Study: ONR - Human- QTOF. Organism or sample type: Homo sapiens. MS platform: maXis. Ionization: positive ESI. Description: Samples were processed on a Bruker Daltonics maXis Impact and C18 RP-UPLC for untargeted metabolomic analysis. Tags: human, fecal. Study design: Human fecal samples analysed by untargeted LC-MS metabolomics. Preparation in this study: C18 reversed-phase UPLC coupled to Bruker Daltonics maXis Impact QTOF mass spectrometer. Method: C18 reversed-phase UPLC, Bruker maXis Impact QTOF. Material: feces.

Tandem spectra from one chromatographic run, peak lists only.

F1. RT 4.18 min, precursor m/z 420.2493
[108.0809] 2
[124.0753] 16
[167.0687] 2
[168.1015] 5
[180.1017] 100
[181.1040] 14
[194.1037] 3
[205.0850] 2
[277.1556] 8
[295.1674] 10
[296.1658] 2
[303.1704] 30
[304.1743] 5
[420.2498] 20

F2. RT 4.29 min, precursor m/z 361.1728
[137.0583] 5
[148.0732] 5
[169.0138] 3
[197.0070] 5
[204.0625] 74
[205.0669] 4
[285.0390] 4
[288.0250] 2
[299.0533] 4
[300.0604] 11
[301.0651] 3
[303.0485] 9
[310.0471] 2
[313.0330] 19
[315.0453] 2
[317.0654] 3
[325.1554] 2
[327.0477] 3
[328.0581] 6
[329.1460] 2
[331.0448] 100
[332.0465] 20
[346.0712] 20
[347.0750] 5
[361.1731] 66

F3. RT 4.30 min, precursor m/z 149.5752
[77.0388] 26
[95.0473] 6
[105.0334] 100
[106.0384] 5

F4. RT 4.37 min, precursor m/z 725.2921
[123.0421] 3
[151.0378] 10
[166.0853] 13
[180.1022] 5
[291.1689] 6
[303.0865] 100
[303.1701] 5
[304.0886] 17
[316.1189] 27
[317.1184] 3
[321.1722] 3
[341.1473] 3
[430.1483] 3
[468.1650] 47
[469.1669] 13
[470.1718] 3
[600.2079] 63
[601.2105] 22
[602.2126] 7

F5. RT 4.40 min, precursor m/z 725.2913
[123.0442] 3
[148.0749] 3
[151.0378] 13
[152.0408] 4
[153.0540] 4
[165.0503] 3
[166.0851] 18
[180.1022] 11
[273.1581] 3
[291.1703] 8
[292.1747] 3
[301.1556] 4
[303.0862] 100
[303.1616] 3
[304.0905] 26
[305.0930] 6
[312.1361] 2
[316.1172] 31
[317.1188] 5
[341.1491] 6
[363.1302] 6
[367.2065] 4
[375.1267] 3
[405.1365] 3
[412.1358] 4
[448.1637] 6
[468.1662] 59
[469.1700] 20
[470.1675] 4
[471.1691] 3
[600.2101] 76
[601.2115] 30
[602.2262] 6
[722.2795] 3
[722.3267] 3
[723.2795] 3

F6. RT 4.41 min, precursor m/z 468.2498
[140.0685] 4
[156.0765] 2
[166.0862] 4
[271.1436] 5
[285.1592] 19
[286.1635] 5
[343.1651] 16
[344.1727] 100
[345.1765] 22
[346.1781] 3
[465.2448] 4
[466.2912] 2
[468.2497] 13

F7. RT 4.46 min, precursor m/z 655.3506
[89.0592] 4
[133.0865] 9
[177.1110] 3
[205.0463] 8
[217.0664] 4
[257.1292] 3
[303.1357] 10
[305.1528] 4
[311.0817] 4
[333.0622] 4
[333.1005] 15
[341.1514] 8
[343.1602] 4
[344.1556] 3
[351.1747] 4
[383.1142] 4
[395.1122] 7
[396.1177] 3
[411.1087] 49
[412.1104] 17
[413.1137] 6
[429.1178] 8
[439.2382] 3
[455.1333] 11
[456.1387] 5
[487.1602] 17
[488.1661] 5
[489.1727] 3
[517.1489] 5
[594.2145] 3
[652.2778] 18
[652.3408] 9
[652.8402] 3
[653.2752] 10
[653.3456] 6
[655.3494] 100

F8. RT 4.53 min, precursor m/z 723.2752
[303.0864] 12
[314.1024] 18
[315.1105] 7
[316.1169] 4
[343.1595] 2
[373.1730] 2
[375.1871] 3
[439.1870] 14
[440.1873] 5
[466.1511] 7
[467.1613] 13
[468.1606] 4
[472.2087] 9
[473.2154] 5
[474.2196] 2
[591.2331] 36
[592.2365] 13
[593.2433] 3
[720.3625] 4
[721.3911] 100

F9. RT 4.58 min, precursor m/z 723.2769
[133.0859] 4
[177.1120] 2
[299.1361] 3
[301.1570] 3
[303.0833] 2
[314.1029] 51
[315.1090] 20
[316.1165] 20
[317.1221] 3
[344.1151] 4
[394.1269] 3
[439.1872] 53
[440.1926] 11
[441.1955] 2
[448.1417] 2
[449.1430] 3
[451.1907] 3
[466.1521] 20
[466.2411] 2
[467.1571] 42
[468.1614] 14
[472.2082] 23
[473.2137] 14
[474.2244] 5
[573.2267] 2
[591.1743] 3
[591.2352] 100
[592.2355] 45
[593.2352] 10
[597.2906] 3
[598.3007] 3
[633.2440] 3
[705.2609] 3
[720.3577] 6
[721.3890] 11
[723.2779] 3

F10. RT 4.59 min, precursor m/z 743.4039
[133.0835] 8
[136.0786] 5
[166.0586] 3
[181.1081] 4
[199.0909] 3
[287.1493] 3
[297.1043] 3
[315.1204] 4
[331.1205] 3
[345.1334] 3
[347.1177] 3
[414.2264] 3
[613.2169] 3
[740.2068] 3
[740.3951] 6
[740.8914] 7
[741.3872] 5
[743.4025] 100

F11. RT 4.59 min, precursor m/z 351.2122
[96.0797] 5
[120.0778] 5
[124.0746] 6
[126.0889] 6
[136.0773] 17
[148.0750] 8
[149.0813] 5
[164.0716] 32
[165.0737] 8
[166.0862] 10
[182.0603] 4
[187.0984] 4
[194.0799] 5
[196.0978] 8
[203.0586] 4
[208.0943] 4
[220.1342] 4
[224.1294] 7
[225.1342] 6
[231.1501] 6
[251.1282] 6
[253.1908] 5
[259.1391] 4
[281.0933] 4
[333.1991] 7
[349.1616] 12
[349.1983] 16
[351.2144] 100

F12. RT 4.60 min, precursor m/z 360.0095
[97.0991] 5
[107.0851] 3
[132.0116] 8
[141.0726] 6
[167.0667] 5
[187.0782] 6
[188.1651] 13
[189.1676] 4
[198.1872] 4
[216.1970] 9
[217.2003] 5
[230.1195] 13
[241.1327] 5
[300.1635] 3
[313.1344] 3
[357.1834] 4
[358.1232] 3
[358.2946] 100

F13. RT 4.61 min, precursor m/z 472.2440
[124.0756] 5
[166.0836] 2
[168.0671] 9
[180.1014] 100
[181.1057] 13
[301.1542] 2
[303.1702] 18
[304.1704] 5
[347.1601] 17
[348.1604] 3

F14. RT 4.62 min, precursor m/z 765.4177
[89.0612] 10
[116.0701] 6
[133.0864] 14
[140.0664] 6
[167.0690] 7
[180.0990] 16
[303.1704] 12
[304.1677] 6
[307.1572] 6
[328.1178] 45
[329.1191] 10
[339.1197] 10
[385.1721] 8
[421.1497] 6
[453.2028] 40
[480.1624] 30
[481.1664] 11
[566.3286] 5
[583.2373] 7
[605.2504] 19
[762.2797] 6
[762.3689] 5
[762.9189] 5
[763.3051] 6
[763.4080] 7
[765.4166] 100

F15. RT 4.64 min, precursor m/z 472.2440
[124.0758] 7
[166.0851] 2
[168.0648] 9
[179.0947] 2
[180.1023] 100
[181.1051] 11
[303.1712] 18
[304.1746] 4
[345.1470] 3
[346.1248] 2
[347.1596] 27
[348.1631] 6
[469.2130] 3
[469.2984] 2
[470.3196] 2

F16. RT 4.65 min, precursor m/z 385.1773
[84.0819] 5
[91.0527] 6
[123.0416] 4
[124.0750] 5
[125.0603] 3
[134.0614] 4
[134.0954] 3
[150.0680] 3
[156.1021] 5
[167.1039] 3
[180.1023] 6
[207.1317] 4
[255.1128] 12
[257.0785] 5
[290.2113] 4
[311.1076] 5
[367.1641] 7
[382.2570] 3
[383.1710] 3
[383.2050] 11
[383.2426] 12
[385.1751] 100

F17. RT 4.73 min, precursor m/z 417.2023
[83.0864] 3
[96.0812] 3
[110.0576] 2
[111.0443] 3
[124.0772] 3
[134.0994] 4
[146.0946] 5
[155.1078] 3
[160.0759] 3
[167.0680] 3
[186.0978] 4
[190.0625] 3
[192.1021] 9
[206.0430] 3
[209.1189] 3
[214.0844] 2
[217.0824] 3
[218.1182] 4
[219.0856] 5
[228.1005] 4
[232.0976] 19
[233.1038] 6
[246.1131] 20
[247.1179] 4
[256.0959] 3
[261.0977] 3
[274.1068] 18
[275.1157] 24
[276.1197] 5
[289.1562] 3
[292.1188] 100
[293.1220] 17
[294.1284] 5
[295.1323] 3
[301.1579] 2
[399.1889] 3

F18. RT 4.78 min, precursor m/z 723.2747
[151.0392] 26
[180.1021] 5
[181.0570] 5
[232.0959] 4
[259.0992] 3
[289.1549] 100
[290.1567] 20
[291.1708] 5
[292.1134] 5
[294.1334] 4
[301.1521] 10
[303.0872] 89
[304.0920] 13
[305.0896] 3
[367.1610] 4
[401.1969] 3
[415.1834] 3
[416.1856] 3
[534.2612] 3
[536.2744] 3
[590.2219] 4
[591.2272] 7
[592.2392] 4
[593.2499] 4
[720.4077] 5
[721.3032] 5
[721.3923] 5
[723.2722] 6

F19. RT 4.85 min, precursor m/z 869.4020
[275.1773] 3
[305.0696] 21
[433.1965] 4
[434.2068] 4
[466.2332] 4
[485.2566] 5
[514.2949] 5
[556.2713] 4
[557.2719] 5
[558.2806] 10
[559.2880] 3
[577.2200] 6
[579.2427] 4
[593.3278] 4
[595.3463] 7
[603.2344] 4
[619.2309] 8
[620.2410] 6
[621.2468] 5
[623.2504] 3
[680.3395] 6
[682.3613] 18
[683.3688] 6
[684.3796] 8
[685.3751] 3
[698.3530] 5
[726.2972] 3
[728.3075] 8
[744.3065] 7
[745.3257] 5
[746.3257] 21
[747.3239] 10
[748.3361] 9
[749.3357] 4
[867.3830] 45
[869.4009] 100

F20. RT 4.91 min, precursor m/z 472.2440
[124.0739] 6
[126.0896] 6
[141.0667] 21
[157.0602] 5
[164.0716] 8
[166.0889] 6
[168.0711] 6
[180.1007] 20
[181.1102] 5
[214.1054] 6
[243.1497] 5
[253.1372] 5
[269.1301] 22
[270.1126] 12
[284.1284] 7
[285.1198] 6
[287.1393] 79
[288.1428] 16
[302.1368] 7
[311.1426] 5
[327.1393] 8
[329.1494] 19
[330.1372] 22
[331.1385] 7
[345.1464] 100
[346.1465] 23
[347.1613] 94
[348.1612] 13
[412.2244] 34
[413.2238] 11
[425.2147] 6
[469.2056] 36
[469.2858] 15
[470.2139] 11
[470.2946] 13
[472.2465] 84

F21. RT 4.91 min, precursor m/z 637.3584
[154.1238] 5
[209.1047] 6
[299.1375] 23
[300.1436] 6
[301.1513] 6
[313.1595] 5
[333.1815] 13
[343.1619] 4
[358.1483] 5
[359.1608] 14
[360.1638] 6
[384.1927] 4
[387.1929] 59
[388.1960] 14
[406.2143] 5
[425.1211] 4
[440.1447] 30
[441.1471] 9
[458.1506] 5
[464.2171] 7
[465.2236] 11
[466.2339] 100
[467.2372] 43
[480.2137] 6
[484.2448] 6
[485.2507] 4
[510.2553] 5
[512.2733] 21
[513.2839] 34
[514.3000] 5
[591.3176] 36
[592.3207] 10
[621.2900] 4
[634.3312] 5
[635.2112] 4
[635.3210] 6

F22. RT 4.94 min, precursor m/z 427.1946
[97.0656] 5
[100.0756] 4
[111.0793] 4
[111.1164] 3
[123.1175] 4
[124.0742] 6
[125.0606] 4
[127.0761] 4
[137.0937] 12
[158.1005] 5
[160.0512] 3
[165.0903] 100
[166.0845] 6
[177.0921] 4
[180.1014] 3
[209.0785] 4
[211.0924] 6
[217.1124] 5
[217.1388] 4
[225.1080] 8
[241.0766] 5
[244.1010] 3
[259.0822] 4
[273.2244] 3
[276.1257] 5
[277.1020] 4
[285.1172] 5
[300.1798] 3
[343.1655] 5
[344.1644] 7
[351.1906] 4
[424.2408] 4
[424.3275] 4
[425.2122] 10
[425.2546] 10
[427.1948] 60

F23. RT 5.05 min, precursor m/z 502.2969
[345.1445] 14
[346.1525] 2
[363.1557] 4
[382.3473] 100
[383.3509] 34
[384.3538] 5
[502.2964] 62

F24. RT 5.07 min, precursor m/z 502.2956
[126.0215] 3
[345.1434] 15
[346.1460] 4
[363.1551] 6
[382.3480] 100
[383.3493] 28
[384.3529] 4
[464.2802] 3
[502.2964] 47

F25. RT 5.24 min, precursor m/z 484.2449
[180.0993] 3
[241.1360] 3
[285.1271] 3
[299.1411] 2
[345.1436] 14
[346.1463] 4
[359.1609] 100
[360.1647] 26
[361.1700] 4
[387.2087] 3
[481.2941] 4
[482.2844] 3

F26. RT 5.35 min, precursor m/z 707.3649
[250.1095] 10
[274.1087] 7
[276.1219] 21
[292.1171] 30
[294.1367] 12
[301.1553] 18
[303.1692] 11
[343.1646] 8
[344.1749] 7
[357.1800] 12
[439.1854] 55
[440.1924] 17
[441.2073] 6
[455.1830] 10
[456.1848] 11
[457.1954] 40
[458.2015] 15
[459.2102] 6
[464.2525] 11
[482.2669] 9
[520.2793] 6
[564.2771] 22
[565.2752] 9
[566.2856] 26
[567.2854] 10
[580.2672] 33
[581.2714] 13
[582.2804] 100
[583.2845] 41
[584.2877] 17
[593.3320] 7
[689.3547] 7
[690.3483] 6
[691.3755] 6
[705.3500] 12
[707.3603] 25

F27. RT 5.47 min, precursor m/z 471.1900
[107.0839] 11
[123.0798] 5
[133.0985] 6
[135.0789] 13
[153.1261] 6
[163.1124] 12
[173.1296] 7
[185.1303] 7
[203.1808] 10
[209.0518] 15
[210.0541] 5
[223.0639] 6
[227.0586] 69
[227.1307] 21
[229.1272] 6
[245.0704] 100
[245.1417] 9
[246.0794] 10
[263.0788] 61
[264.0826] 14
[281.0935] 6
[283.0845] 42
[301.0988] 87
[301.1484] 6
[302.1006] 14
[302.1554] 6
[319.1032] 22
[320.1124] 6
[357.1607] 9
[457.2545] 6
[468.3024] 7
[469.2396] 10
[469.3193] 6
[471.1903] 78

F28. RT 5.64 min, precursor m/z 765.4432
[299.1400] 8
[301.1549] 100
[302.1571] 21
[303.1702] 53
[304.1745] 10
[320.1875] 38
[322.1990] 7
[331.1770] 7
[332.1863] 87
[333.1901] 19
[343.1666] 7
[344.1708] 7
[348.1815] 98
[349.1844] 20
[350.1966] 31
[351.1977] 7
[455.2538] 31
[456.2569] 13
[457.2667] 10
[473.2634] 29
[474.2686] 7
[495.2486] 27
[496.2525] 13
[497.2588] 8
[513.2621] 7
[578.3627] 7
[593.3406] 6
[604.3400] 6
[620.3300] 16
[621.3455] 10
[622.3506] 29
[623.3505] 20
[624.3518] 7
[638.3445] 16
[639.3452] 14
[640.3541] 10

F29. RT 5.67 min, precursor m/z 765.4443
[126.0911] 5
[166.0894] 4
[301.1552] 100
[302.1562] 25
[303.1695] 69
[304.1760] 11
[320.1843] 12
[330.1717] 4
[331.1815] 4
[332.1868] 68
[333.1898] 12
[343.1627] 4
[348.1831] 45
[349.1860] 11
[350.1966] 29
[351.2009] 6
[455.2519] 23
[456.2571] 10
[457.2716] 14
[473.2671] 13
[475.2815] 14
[476.2809] 4
[479.2462] 4
[495.2504] 27
[496.2537] 11
[497.2627] 7
[620.3386] 11
[621.3435] 6
[622.3504] 30
[623.3541] 10
[624.3608] 4
[638.3403] 21
[639.3394] 6
[640.3611] 4
[763.4273] 5
[765.4456] 5

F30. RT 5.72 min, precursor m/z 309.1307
[79.0543] 5
[93.0686] 8
[123.0808] 6
[161.0620] 6
[183.0717] 7
[201.0783] 13
[237.1007] 13
[249.0989] 5
[309.1318] 100

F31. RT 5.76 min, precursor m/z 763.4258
[301.1547] 100
[302.1585] 22
[303.1703] 74
[304.1703] 17
[320.1871] 20
[332.1851] 68
[333.1896] 11
[346.1639] 9
[348.1816] 74
[349.1834] 15
[350.1972] 19
[453.2403] 11
[455.2548] 28
[457.2693] 10
[493.2324] 23
[494.2373] 10
[495.2500] 100
[496.2519] 42
[497.2596] 21
[511.2430] 69
[512.2480] 24
[513.2574] 23
[514.2555] 12
[618.3187] 24
[620.3320] 34
[621.3334] 29
[622.3490] 56
[623.3514] 37
[636.3267] 82
[637.3271] 18
[638.3439] 47
[639.3458] 17
[743.3973] 10
[747.4238] 10
[761.4232] 25
[763.4249] 28

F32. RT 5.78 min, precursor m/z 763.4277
[140.0681] 17
[301.1549] 81
[302.1549] 21
[303.1697] 94
[304.1761] 33
[320.1847] 12
[332.1859] 55
[333.1870] 19
[348.1809] 30
[350.1981] 34
[455.2592] 15
[457.2666] 12
[475.2854] 14
[493.2346] 55
[494.2414] 24
[495.2464] 100
[496.2531] 30
[497.2608] 13
[511.2427] 91
[512.2471] 46
[513.2589] 43
[618.3192] 36
[619.3239] 34
[620.3357] 58
[621.3409] 45
[622.3439] 37
[623.3528] 22
[636.3263] 86
[637.3294] 53
[638.3416] 88
[639.3491] 37
[743.3976] 18
[744.4059] 14
[745.4178] 12
[761.4138] 52
[763.4210] 24

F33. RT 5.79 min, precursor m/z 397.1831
[107.0835] 6
[124.0775] 6
[125.0959] 5
[147.1174] 7
[165.0914] 6
[175.1440] 6
[209.1213] 6
[395.2085] 8
[395.2346] 16
[397.1825] 100

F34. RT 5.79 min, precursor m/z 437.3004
[95.0854] 3
[124.0764] 3
[143.0856] 3
[204.1760] 15
[205.1756] 5
[210.1432] 4
[225.1008] 3
[245.0756] 3
[267.2083] 15
[276.1975] 12
[277.1990] 4
[321.2191] 8
[339.2280] 10
[340.2290] 4
[417.2686] 6
[418.2598] 3
[419.2873] 3
[434.2604] 3
[435.2731] 100

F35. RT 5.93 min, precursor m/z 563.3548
[107.0847] 6
[148.0044] 9
[163.0749] 5
[180.1001] 7
[217.1154] 6
[223.1303] 7
[227.1279] 6
[251.1264] 6
[363.2107] 8
[364.2115] 5
[379.2390] 7
[445.2598] 6
[447.2705] 12
[505.3142] 8
[560.3251] 11
[561.3348] 69
[563.3541] 100

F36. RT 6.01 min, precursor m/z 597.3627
[125.1000] 6
[180.1002] 29
[227.1292] 7
[246.1409] 6
[267.1189] 9
[284.1352] 6
[303.1689] 7
[305.1734] 5
[361.1354] 5
[379.2054] 5
[409.1827] 21
[423.1918] 5
[437.2168] 8
[439.2340] 5
[555.2681] 6
[556.2880] 5
[578.3158] 5
[579.3495] 5
[594.3467] 9
[595.3367] 26
[597.3590] 100

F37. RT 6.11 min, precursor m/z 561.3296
[97.1003] 19
[125.0970] 28
[142.9430] 21
[149.1346] 22
[151.1130] 18
[153.0914] 25
[157.0867] 41
[161.1037] 14
[171.1029] 50
[189.1101] 19
[191.1057] 15
[227.1293] 36
[231.1222] 16
[245.1379] 25
[293.1988] 14
[303.1665] 17
[331.1941] 16
[347.1862] 19
[355.2087] 34
[356.2053] 14
[373.2207] 54
[383.2156] 14
[387.2341] 14
[388.2412] 14
[401.2192] 31
[445.2581] 17
[503.2623] 14
[505.3092] 19
[543.3157] 17
[559.3235] 100

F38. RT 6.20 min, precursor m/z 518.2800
[109.1032] 4
[133.1014] 3
[202.0185] 6
[227.1271] 4
[250.2531] 19
[251.2591] 4
[262.2528] 48
[263.2570] 5
[280.2654] 7
[395.2295] 22
[396.2310] 6
[413.2375] 64
[414.2366] 18
[415.2385] 4
[429.2243] 8
[430.2355] 5
[431.2462] 100
[432.2492] 32
[433.2520] 3
[447.2427] 11
[448.2443] 6
[449.2578] 69
[450.2635] 24
[451.2530] 4
[465.2518] 18
[466.2617] 6
[467.2663] 44
[468.2667] 21
[469.2725] 4
[477.2548] 7
[478.2549] 6
[481.2775] 4
[495.2623] 16
[496.2681] 4
[515.2974] 5
[515.3333] 5

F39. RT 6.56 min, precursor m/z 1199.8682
[415.2821] 100
[416.2851] 25
[417.2889] 4
[433.2926] 14
[434.2955] 4
[807.5740] 18
[808.5771] 9
[809.5817] 3

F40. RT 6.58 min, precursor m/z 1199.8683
[413.2658] 4
[415.2825] 100
[416.2857] 27
[417.2888] 4
[433.2937] 14
[434.2971] 4
[807.5745] 17
[808.5757] 9
[809.5839] 2
